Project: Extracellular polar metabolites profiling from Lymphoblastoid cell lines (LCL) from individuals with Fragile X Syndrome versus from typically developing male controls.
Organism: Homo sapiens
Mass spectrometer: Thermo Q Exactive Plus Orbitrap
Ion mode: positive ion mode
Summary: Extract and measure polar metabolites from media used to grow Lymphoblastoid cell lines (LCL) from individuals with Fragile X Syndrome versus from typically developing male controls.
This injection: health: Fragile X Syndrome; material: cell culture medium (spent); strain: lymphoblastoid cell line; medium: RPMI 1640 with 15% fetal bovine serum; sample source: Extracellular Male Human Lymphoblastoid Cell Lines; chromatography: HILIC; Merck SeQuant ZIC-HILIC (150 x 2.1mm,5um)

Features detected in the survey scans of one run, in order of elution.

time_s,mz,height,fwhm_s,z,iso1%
814,686.200,2.6e4,13,-,-
814,236.164,2.5e4,15,-,-
815,144.113,4.4e4,23,-,-
815,211.116,3.1e4,13,-,-
816,236.957,4.4e4,154,-,-
816,168.138,3.0e4,15,-,-
816,184.169,2.4e4,10,-,-
816,134.060,2.1e4,13,-,-
818,158.081,3.2e4,19,-,-
818,105.070,2.5e4,15,-,-
818,137.107,2.3e4,10,-,-
819,124.041,2.2e5,52,-,-
821,116.113,4.6e4,39,-,-
821,154.109,4.1e4,64,-,-
821,206.139,2.7e4,9,-,-
821,126.103,2.6e4,9,-,-
821,322.258,2.3e4,13,-,-
822,244.097,5.3e4,34,-,-
824,519.370,2.6e4,26,-,-
825,100.112,4.0e5,23,-,-
827,203.006,1.4e5,156,-,-
827,280.162,3.1e4,34,-,-
827,242.879,3.1e4,13,-,-
827,155.920,2.9e4,10,-,-
827,164.128,2.8e4,22,-,-
828,236.149,2.9e4,10,-,-
828,292.908,2.9e4,10,-,-
828,203.183,2.3e4,13,-,-
830,110.097,2.8e4,29,-,-
831,198.112,2.9e4,38,-,-
831,133.101,2.8e4,25,-,-
831,197.153,2.7e4,29,-,-
831,154.097,2.7e4,29,-,-
832,138.103,3.6e4,44,-,-
832,165.051,3.2e4,47,-,-
832,97.065,2.3e4,15,-,-
832,74.118,2.2e4,13,-,-
834,130.164,4.9e4,41,-,-
834,230.175,3.7e4,7,-,-
834,174.112,3.2e4,64,-,-
834,185.165,3.1e4,26,-,-
834,137.107,2.7e4,22,-,-
834,158.081,2.4e4,9,-,-
834,303.920,2.2e4,15,-,-
835,141.091,2.8e4,22,-,-
837,201.972,7.7e4,156,-,-
837,130.154,4.6e4,77,-,-
837,708.510,3.0e4,22,-,-
837,168.065,2.8e4,32,-,-
837,156.149,2.7e4,39,-,-
837,186.196,2.5e4,58,-,-
837,188.005,2.2e4,15,-,-
838,223.954,7.7e4,171,-,-
838,94.045,4.3e4,47,-,-
838,222.966,3.6e4,15,-,-
838,208.133,2.2e4,15,-,-
840,313.175,3.2e4,44,-,-
840,760.218,3.1e4,20,-,-
840,98.080,2.3e4,6,-,-
840,221.931,2.3e4,19,-,-
841,108.057,3.3e4,25,-,-
841,215.157,3.1e4,35,-,-
841,188.941,3.1e4,32,-,-
841,150.112,3.1e4,39,-,-
841,124.059,2.9e4,45,-,-
841,199.996,2.4e4,10,-,-
841,201.160,2.3e4,20,-,-
841,143.048,2.3e4,19,-,-
841,192.102,2.1e4,13,-,-
843,124.041,2.3e5,42,-,-
843,133.076,3.1e4,10,-,-
843,251.200,2.5e4,15,-,-
843,117.074,2.1e4,23,-,-
844,180.904,3.1e4,12,-,-
844,485.289,2.8e4,35,-,-
844,206.139,2.1e4,10,-,-
846,212.913,3.1e4,35,-,-
846,188.107,2.9e4,48,-,-
846,274.910,2.6e4,37,-,-
846,132.166,2.2e4,13,-,-
847,226.904,3.9e4,34,-,-
847,206.067,2.7e4,53,-,-
847,188.092,2.7e4,12,-,-
847,216.878,2.7e4,19,-,-
847,171.157,2.2e4,12,-,-
849,196.064,2.7e4,35,-,-
849,105.111,2.2e4,22,-,-
850,244.902,3.6e4,116,-,-
850,150.055,3.5e4,31,-,-
850,215.175,3.0e4,44,-,-
850,199.169,2.6e4,15,-,-
850,212.084,2.4e4,18,-,-
850,610.182,2.4e4,41,-,-
850,158.992,2.3e4,64,-,-
851,531.350,4.4e4,80,-,-
851,236.149,3.7e4,13,-,-
851,214.099,3.4e4,58,-,-
851,232.169,3.1e4,26,-,-
851,102.066,2.6e4,16,-,-
851,187.108,2.6e4,26,-,-
